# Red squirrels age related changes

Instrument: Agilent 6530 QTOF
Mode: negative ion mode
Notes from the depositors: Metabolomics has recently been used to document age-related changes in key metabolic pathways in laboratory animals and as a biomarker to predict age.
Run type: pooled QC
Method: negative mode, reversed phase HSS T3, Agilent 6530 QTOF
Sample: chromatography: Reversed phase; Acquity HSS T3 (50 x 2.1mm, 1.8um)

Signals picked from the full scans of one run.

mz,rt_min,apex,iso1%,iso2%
193.069,0.88,2.4e3,-,-
231.951,0.88,2.1e3,-,-
189.001,0.88,1.2e3,-,-
131.041,0.89,5.2e3,-,-
180.060,0.89,4.0e3,-,-
444.997,0.89,2.5e3,-,-
351.055,0.89,2.2e3,-,-
113.022,0.89,2.1e3,-,-
306.937,0.89,1.4e3,-,-
165.038,0.89,1.4e3,-,-
273.075,0.90,2.2e3,-,-
305.941,0.90,2.1e3,-,-
221.013,0.90,1.8e3,-,-
221.073,0.90,1.3e3,-,-
185.994,0.90,8.5e3,-,-
164.012,0.90,6.0e3,-,-
166.011,0.90,3.0e3,-,-
187.992,0.90,2.9e3,-,-
298.009,0.90,2.2e3,-,-
318.027,0.90,2.0e3,-,-
280.054,0.90,1.7e3,-,-
229.049,0.90,1.7e3,-,-
116.035,0.91,8.1e3,8,-
218.066,0.91,6.6e3,-,-
296.042,0.91,4.8e3,-,-
352.061,0.91,3.1e3,-,-
188.047,0.91,2.3e3,-,-
342.044,0.91,2.0e3,-,-
399.007,0.91,1.6e3,-,-
283.098,0.91,1.3e3,-,-
372.104,0.92,2.5e3,-,-
204.970,0.92,1.4e3,-,-
57.036,0.92,1.3e3,-,-
257.028,0.93,7.6e3,-,-
264.969,0.93,5.5e3,9,-
137.034,0.93,2.7e3,-,-
146.080,0.93,2.5e3,-,-
224.970,0.94,6.0e3,-,-
285.062,0.94,2.3e3,-,-
341.032,0.94,1.7e3,-,-
355.075,0.94,1.3e3,-,-
158.046,0.95,2.2e3,-,-
335.106,0.95,2.2e3,-,-
238.035,0.95,1.5e3,-,-
346.053,0.95,1.4e3,-,-
169.020,0.95,1.4e3,-,-
185.013,0.95,1.4e3,-,-
175.026,0.96,8.3e3,-,-
292.081,0.96,2.8e3,-,-
152.028,0.96,2.1e3,-,-
231.955,0.96,1.8e3,-,-
131.037,0.96,1.5e3,-,-
202.046,0.97,5.4e3,-,-
333.093,0.97,5.1e3,-,-
160.061,0.97,3.2e3,-,-
163.060,0.97,3.2e3,-,-
269.025,0.97,2.0e3,-,-
444.994,0.97,2.0e3,-,-
171.024,0.97,1.8e3,-,-
383.121,0.97,1.3e3,-,-
174.040,0.98,7.9e3,-,-
188.055,0.98,7.4e3,-,-
307.033,0.98,2.9e3,-,-
263.034,0.98,2.8e3,-,-
159.030,0.98,2.6e3,-,-
323.007,0.98,2.1e3,15,-
335.050,0.99,3.5e3,-,-
300.018,0.99,1.8e3,-,-
379.088,0.99,1.6e3,-,-
181.061,0.99,1.6e3,-,-
209.978,0.99,1.3e3,-,-
350.039,0.99,1.3e3,-,-
416.059,1.00,1.3e3,-,-
129.022,1.00,5.1e3,-,-
357.104,1.00,3.0e3,19,-
286.970,1.01,2.9e3,-,-
342.044,1.01,1.3e3,-,-
62.992,1.02,1.3e3,-,-
264.988,1.03,6.4e3,-,-
359.048,1.03,5.1e3,-,-
381.030,1.03,4.8e3,-,-
325.017,1.03,3.8e3,-,-
270.962,1.03,3.5e3,-,-
333.960,1.03,2.2e3,-,-
71.014,1.03,2.0e3,-,-
227.017,1.03,1.7e3,-,-
216.909,1.04,5.2e3,-,-
644.927,1.04,1.8e3,-,-
524.977,1.05,8.0e3,17,13
619.037,1.05,4.8e3,22,-
430.919,1.05,4.0e3,-,-
546.960,1.05,2.5e3,-,-
641.019,1.05,2.4e3,23,-
290.987,1.05,2.3e3,-,-
435.957,1.05,2.1e3,36,-
194.929,1.05,2.1e3,-,-
420.998,1.05,1.9e3,-,-
738.983,1.05,1.5e3,29,-
760.968,1.05,1.3e3,-,-
448.993,1.05,2.6e3,17,-
289.983,1.05,2.3e3,-,-
332.951,1.06,6.3e3,-,-
435.962,1.06,2.0e3,-,-
157.012,1.07,6.6e3,-,-
213.001,1.07,2.8e3,-,-
354.932,1.07,1.6e3,-,-
272.959,1.07,1.3e3,-,-
169.046,1.10,3.7e3,-,-
171.011,1.10,3.1e3,10,-
247.042,1.10,1.3e3,-,-
118.942,1.11,3.9e3,-,-
171.008,1.11,3.6e3,-,-
254.979,1.11,1.9e3,-,-
247.045,1.11,1.4e3,-,-
193.067,1.12,1.6e3,-,-
238.893,1.12,1.4e3,-,-
967.002,1.12,1.3e3,-,-
215.885,1.13,1.7e3,-,-
238.030,1.14,1.8e3,-,-
248.986,1.15,2.5e3,-,-
113.020,1.15,2.4e3,-,-
164.947,1.15,4.6e3,-,-
131.034,1.15,1.4e3,-,-
195.810,1.16,7.5e3,-,-
199.804,1.16,4.6e3,-,-
160.841,1.16,2.6e3,-,-
131.036,1.16,1.5e3,-,-
215.887,1.16,1.5e3,-,-
229.032,1.17,2.0e3,-,-
279.859,1.18,2.4e3,-,-
258.951,1.18,1.4e3,-,-
236.969,1.19,6.8e3,-,-
277.860,1.19,2.5e3,-,-
137.035,1.20,2.5e3,-,-
185.005,1.20,1.8e3,-,-
167.003,1.20,2.6e3,-,-
164.835,1.20,1.5e3,-,-
129.030,1.21,7.2e3,-,-
247.984,1.21,6.9e3,-,-
288.878,1.21,4.6e3,11,98
185.994,1.21,4.5e3,-,-
240.044,1.21,2.6e3,-,-
164.012,1.21,2.5e3,-,-
142.050,1.21,1.4e3,-,-
196.023,1.22,4.1e3,-,-
396.115,1.22,2.8e3,-,-
372.104,1.22,2.4e3,-,-
257.077,1.22,2.3e3,-,-
187.993,1.22,1.7e3,-,-
292.872,1.22,1.5e3,-,-
308.098,1.23,2.7e3,22,-
257.819,1.23,2.0e3,-,-
280.060,1.24,2.6e3,-,-
255.822,1.25,2.2e3,-,-
71.014,1.25,1.7e3,-,-
288.119,1.25,1.4e3,-,-
129.020,1.27,5.3e3,-,-
248.991,1.27,2.7e3,-,-
174.013,1.27,1.8e3,-,-
193.018,1.27,1.6e3,-,-
270.974,1.28,2.7e3,-,-
171.040,1.28,2.5e3,-,-
169.047,1.28,1.6e3,-,-
155.013,1.28,1.4e3,-,-
160.061,1.29,3.1e3,-,-
207.049,1.29,1.4e3,-,-
118.942,1.30,3.4e3,-,-
125.021,1.30,2.8e3,-,-
217.033,1.30,2.3e3,-,-
111.014,1.30,1.9e3,-,-
187.007,1.30,1.7e3,-,-
202.049,1.30,1.6e3,-,-
395.093,1.30,1.3e3,-,-
205.035,1.33,7.6e3,-,-
188.056,1.33,6.8e3,-,-
159.030,1.33,2.4e3,-,-
407.082,1.33,1.9e3,-,-
216.093,1.33,1.2e3,-,-
383.122,1.34,7.9e3,20,-
73.030,1.34,7.2e3,5,-
216.042,1.34,3.6e3,-,-
342.054,1.34,1.9e3,-,-
218.049,1.34,1.3e3,-,-
248.053,1.35,8.3e3,17,-
300.015,1.35,4.9e3,-,-
174.976,1.35,4.4e3,-,-
257.029,1.35,3.3e3,-,-
320.075,1.35,3.2e3,-,-
175.021,1.35,3.1e3,-,-
185.007,1.35,3.1e3,-,-
385.101,1.35,2.4e3,-,-
240.023,1.35,1.9e3,-,-
360.129,1.35,1.9e3,-,-
176.975,1.35,1.6e3,-,-
470.130,1.35,1.4e3,29,-
238.025,1.35,4.9e3,-,-
306.054,1.35,3.3e3,21,-
285.061,1.35,2.9e3,-,-
136.992,1.36,2.8e3,-,-
230.999,1.36,1.3e3,-,-
